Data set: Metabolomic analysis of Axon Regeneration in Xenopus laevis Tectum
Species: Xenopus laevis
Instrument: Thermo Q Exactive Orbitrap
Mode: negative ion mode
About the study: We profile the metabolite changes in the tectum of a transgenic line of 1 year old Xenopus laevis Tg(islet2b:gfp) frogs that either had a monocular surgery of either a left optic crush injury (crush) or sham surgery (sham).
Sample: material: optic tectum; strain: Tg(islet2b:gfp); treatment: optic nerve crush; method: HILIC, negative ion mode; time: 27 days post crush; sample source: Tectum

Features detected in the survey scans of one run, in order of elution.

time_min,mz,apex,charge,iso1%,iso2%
3.99,158.846,2.5e5,-,-,-
3.99,878.499,7.3e4,-,-,-
4.01,566.347,3.1e5,1,30,-
4.01,540.331,3.1e5,-,-,-
4.01,129.055,2.8e5,-,-,-
4.01,71.013,1.9e5,-,-,-
4.01,87.722,1.1e5,-,-,-
4.01,612.331,9.5e4,-,-,-
4.01,539.319,6.8e4,-,-,-
4.02,87.723,1.1e5,-,-,-
4.02,178.833,8.2e4,-,-,-
4.02,70.719,3.2e4,-,-,-
4.04,391.189,2.9e5,1,25,-
4.04,215.138,2.3e5,-,-,-
4.04,201.122,2.3e5,-,-,-
4.04,172.093,2.0e5,-,-,-
4.04,166.832,1.8e5,-,-,-
4.04,345.184,1.3e5,-,-,-
4.04,314.113,9.6e4,-,-,-
4.04,287.152,8.8e4,-,-,-
4.04,165.000,8.4e4,-,-,-
4.04,328.128,8.3e4,-,-,-
4.04,386.075,7.1e4,-,-,-
4.04,219.089,7.0e4,-,-,-
4.04,299.866,6.5e4,-,-,-
4.06,131.034,1.6e5,-,-,-
4.06,91.072,1.5e5,-,-,-
4.06,90.953,1.3e5,-,-,-
4.06,133.040,9.1e4,-,-,-
4.08,156.056,2.9e5,-,-,-
4.08,158.846,2.0e5,-,-,-
4.08,158.978,1.7e5,-,-,-
4.08,90.933,1.4e5,-,-,-
4.08,91.052,1.3e5,-,-,-
4.08,206.012,1.0e5,-,-,-
4.08,220.100,6.6e4,-,-,-
4.09,90.986,3.4e5,-,-,-
4.09,90.963,9.9e4,-,-,-
4.09,111.019,9.9e4,-,-,-
4.09,174.088,8.4e4,-,-,-
4.09,144.029,4.9e4,-,-,-
4.11,134.046,9.9e4,-,-,-
4.11,107.022,5.6e4,-,-,-
4.13,91.490,1.5e5,-,-,-
4.13,90.518,1.4e5,-,-,-
4.16,103.014,3.0e5,-,-,-
4.16,91.026,2.2e5,-,-,-
4.16,91.052,1.5e5,-,-,-
4.16,85.003,9.7e4,-,-,-
4.16,261.813,7.5e4,-,-,-
4.18,121.028,1.9e5,-,-,-
4.18,194.988,6.0e4,-,-,-
4.20,383.157,7.7e4,-,-,-
4.20,441.489,4.4e4,-,-,-
4.22,194.103,2.9e5,-,-,-
4.22,258.819,1.1e5,-,-,-
4.22,150.066,7.9e4,-,-,-
4.23,172.091,3.3e5,-,-,-
4.23,158.978,2.7e5,-,-,-
4.23,196.842,2.3e5,-,-,-
4.23,222.080,2.2e5,-,-,-
4.23,156.056,1.9e5,-,-,-
4.23,224.077,6.8e4,-,-,-
4.25,140.985,2.6e5,-,-,-
4.25,198.839,1.7e5,-,-,-
4.25,250.112,1.4e5,-,-,-
4.25,236.096,1.4e5,-,-,-
4.25,182.022,7.9e4,-,-,-
4.27,130.050,7.6e4,-,-,-
4.27,162.835,6.7e4,-,-,-
4.27,164.927,6.5e4,-,-,-
4.27,171.831,6.5e4,-,-,-
4.29,789.454,1.3e5,-,-,-
4.29,162.086,7.6e4,-,-,-
4.29,126.979,5.0e4,-,-,-
4.30,155.865,3.1e5,-,-,-
4.30,167.836,2.8e5,-,-,-
4.30,136.891,2.5e5,-,-,-
4.30,169.833,2.0e5,-,-,-
4.30,87.007,2.0e5,-,-,-
4.30,87.714,8.9e4,-,-,-
4.30,164.839,8.5e4,-,-,-
4.30,293.176,7.5e4,-,-,-
4.32,113.023,6.7e4,-,-,-
4.34,91.095,1.4e5,-,-,-
4.34,87.720,1.0e5,-,-,-
4.34,206.012,7.2e4,-,-,-
4.36,161.849,2.3e5,-,-,-
4.36,185.865,1.8e5,-,-,-
4.36,128.877,1.8e5,-,-,-
4.36,178.833,1.8e5,-,-,-
4.36,176.836,1.7e5,-,-,-
4.36,135.970,1.7e5,-,-,-
4.36,366.870,1.4e5,-,-,-
4.37,163.846,2.0e5,-,-,-
4.37,145.941,1.8e5,-,-,-
4.37,311.975,1.2e5,-,-,-
4.37,222.830,1.1e5,-,-,-
4.37,299.866,9.0e4,-,-,-
4.39,203.844,2.8e5,-,-,-
